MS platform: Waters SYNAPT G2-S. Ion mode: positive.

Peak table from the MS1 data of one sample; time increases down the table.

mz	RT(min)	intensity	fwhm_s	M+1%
281.142	8.45	5.5e2	7	-
300.274	8.45	3.2e2	3	-
237.057	8.46	4.3e2	3	-
136.009	8.48	6.3e2	3	-
511.069	8.48	5.6e2	2	-
250.073	8.48	5.3e2	3	-
118.001	8.50	5.2e2	3	-
219.081	8.50	6.9e2	2	-
184.988	8.50	5.6e2	5	-
363.191	8.56	3.8e2	4	-
333.322	8.57	4.0e2	14	-
281.126	8.57	3.6e2	10	-
351.103	8.57	3.3e2	7	-
269.108	8.57	3.2e2	10	-
331.156	8.58	3.4e2	9	-
136.014	8.60	3.7e2	4	-
145.028	8.61	7.3e2	6	-
77.006	8.61	6.0e2	3	-
233.076	8.61	4.2e2	14	-
255.026	8.61	4.0e2	10	-
251.069	8.61	3.8e2	5	-
232.208	8.61	3.2e2	3	-
263.054	8.62	6.1e2	3	-
382.126	8.62	4.6e2	4	-
118.995	8.62	3.5e2	10	-
120.010	8.62	4.1e2	18	-
295.121	8.62	3.9e2	13	-
233.096	8.62	4.5e2	10	-
192.070	8.63	7.2e2	8	-
300.277	8.63	5.4e2	10	-
368.171	8.63	4.0e2	3	-
298.260	8.63	3.9e2	11	-
137.005	8.65	5.8e2	14	-
351.097	8.65	5.3e2	10	-
348.169	8.65	5.0e2	3	-
319.318	8.65	3.4e2	10	-
184.989	8.66	7.1e2	5	-
354.156	8.66	5.8e2	9	-
321.155	8.66	4.2e2	7	-
104.117	8.66	4.1e2	10	-
161.023	8.66	3.8e2	11	-
284.320	8.66	3.4e2	8	-
223.073	8.66	4.1e2	12	-
113.106	8.67	6.9e2	20	-
251.025	8.67	4.5e2	4	-
156.146	8.67	4.3e2	2	-
264.099	8.67	4.8e2	2	-
251.065	8.69	3.8e2	15	-
132.012	8.69	5.0e2	3	-
118.001	8.70	3.5e2	9	-
442.158	8.73	4.8e2	9	-
367.223	8.73	4.7e2	6	-
351.103	8.73	4.6e2	3	-
193.066	8.73	3.7e2	8	-
361.177	8.73	3.2e2	9	-
338.086	8.74	4.2e2	3	-
120.014	8.74	4.0e2	1	-
142.034	8.74	3.4e2	4	-
96.994	8.74	3.5e2	1	-
199.003	8.74	3.3e2	3	-
111.090	8.75	6.4e2	17	-
233.077	8.75	6.4e2	14	-
411.094	8.75	5.2e2	1	-
254.104	8.75	4.2e2	1	-
238.104	8.76	4.6e2	11	-
280.111	8.76	3.7e2	4	-
79.054	8.76	5.5e2	13	-
250.996	8.76	3.8e2	6	-
217.043	8.76	3.6e2	2	-
216.212	8.76	3.4e2	5	-
136.012	8.77	4.0e2	2	-
338.082	8.77	3.6e2	1	-
256.104	8.77	3.5e2	1	-
348.162	8.77	6.6e2	16	34
255.026	8.77	4.0e2	2	-
251.067	8.77	3.6e2	2	-
246.072	8.77	3.6e2	6	-
293.077	8.79	5.5e2	2	-
212.181	8.79	4.3e2	12	-
256.130	8.79	4.3e2	4	-
126.101	8.79	3.8e2	11	-
261.118	8.79	3.3e2	4	-
239.015	8.79	5.1e2	7	-
120.011	8.79	4.6e2	9	-
192.072	8.79	5.2e2	6	-
442.155	8.80	3.6e2	9	-
104.117	8.85	3.7e2	7	-
363.188	8.86	3.6e2	9	-
511.074	8.86	3.5e2	10	-
332.150	8.90	6.5e2	7	-
367.109	8.90	3.6e2	5	-
134.025	8.91	7.3e2	11	-
348.181	8.91	5.1e2	7	-
117.035	8.91	5.0e2	15	-
391.222	8.91	4.2e2	9	-
337.092	8.91	6.6e2	4	-
293.041	8.91	5.7e2	7	-
280.131	8.91	4.4e2	5	-
429.104	8.92	7.1e2	50	-
365.180	8.92	3.6e2	14	-
264.117	8.92	3.5e2	1	-
331.158	8.92	3.4e2	1	-
132.017	8.93	6.2e2	6	-
137.005	8.93	5.7e2	3	-
367.223	8.93	5.4e2	5	-
280.127	8.93	3.5e2	5	-
313.027	8.93	6.3e2	4	-
136.012	8.93	4.1e2	4	-
321.136	8.93	3.7e2	3	-
324.273	8.93	3.2e2	1	-
116.021	8.93	3.2e2	3	-
118.002	8.94	3.3e2	6	-
269.042	8.95	4.1e2	2	-
298.140	8.95	3.9e2	12	-
133.010	8.95	4.9e2	14	-
431.064	8.95	4.1e2	3	-
254.102	8.95	3.3e2	4	-
411.094	8.96	6.7e2	5	-
117.999	8.96	6.5e2	10	-
382.126	8.96	4.8e2	5	-
361.176	8.96	4.2e2	13	-
123.009	8.96	3.3e2	5	-
317.076	8.96	5.5e2	9	-
338.085	8.96	4.9e2	9	-
79.984	8.96	3.9e2	5	-
301.274	8.96	3.3e2	3	-
335.168	8.96	3.3e2	4	-
150.024	8.99	7.0e2	18	-
151.020	8.99	4.5e2	8	-
395.049	8.99	5.7e2	10	-
276.277	9.00	4.9e2	11	-
237.059	9.00	3.4e2	7	-
307.157	9.00	3.3e2	6	-
259.252	9.00	3.2e2	4	-
192.071	9.01	7.1e2	24	-
251.067	9.01	4.4e2	18	-
117.036	9.05	4.8e2	5	-
336.148	9.05	3.9e2	4	-
230.097	9.08	5.3e2	6	-
251.032	9.08	5.1e2	9	-
213.091	9.08	4.9e2	6	-
343.316	9.09	3.5e2	7	-
178.057	9.10	4.3e2	9	-
383.214	9.10	3.7e2	5	-
97.010	9.10	3.4e2	2	-
424.241	9.10	3.6e2	19	-
313.028	9.11	3.8e2	9	-
117.034	9.12	5.5e2	7	-
389.209	9.12	5.4e2	2	-
332.152	9.12	6.5e2	2	-
131.050	9.12	4.6e2	33	-
154.131	9.12	3.6e2	15	-
227.157	9.12	3.2e2	3	-
381.202	9.13	5.8e2	7	-
321.153	9.13	4.0e2	20	-
250.996	9.13	3.5e2	5	-
192.067	9.13	3.5e2	8	-
408.246	9.13	3.9e2	5	-
260.088	9.13	3.2e2	11	-
511.067	9.16	5.7e2	13	-
348.169	9.16	5.1e2	3	-
336.146	9.16	3.5e2	3	-
296.211	9.16	3.3e2	8	-
263.054	9.16	7.3e2	4	-
87.026	9.16	3.8e2	4	-
233.075	9.17	6.0e2	3	-
239.013	9.17	3.7e2	15	-
275.246	9.17	5.9e2	13	-
120.014	9.17	3.8e2	3	-
411.094	9.17	6.7e2	10	-
121.029	9.17	4.0e2	3	-
375.192	9.17	3.3e2	4	-
150.026	9.19	6.0e2	7	-
178.057	9.20	3.8e2	7	-
142.036	9.21	5.0e2	7	-
132.017	9.21	4.8e2	6	-
442.157	9.21	4.5e2	6	-
116.021	9.21	3.4e2	5	-
348.164	9.21	6.1e2	6	-
238.022	9.21	5.5e2	3	-
205.083	9.21	5.6e2	9	-
96.995	9.21	4.4e2	4	-
162.045	9.21	4.0e2	5	-
447.113	9.21	3.9e2	10	-
180.994	9.21	3.5e2	15	-
340.176	9.22	5.9e2	25	-
367.222	9.22	6.1e2	11	-
298.140	9.27	5.2e2	21	-
379.186	9.27	3.2e2	50	-
325.131	9.29	3.9e2	17	-
348.168	9.30	5.9e2	6	-
333.323	9.33	4.0e2	15	-
154.130	9.33	4.6e2	4	-
365.183	9.33	4.0e2	8	-
264.100	9.33	3.6e2	3	-
255.221	9.34	5.6e2	33	-
237.058	9.34	4.7e2	4	-
316.271	9.34	4.0e2	4	-
366.191	9.34	3.7e2	10	-
215.202	9.34	3.4e2	4	-
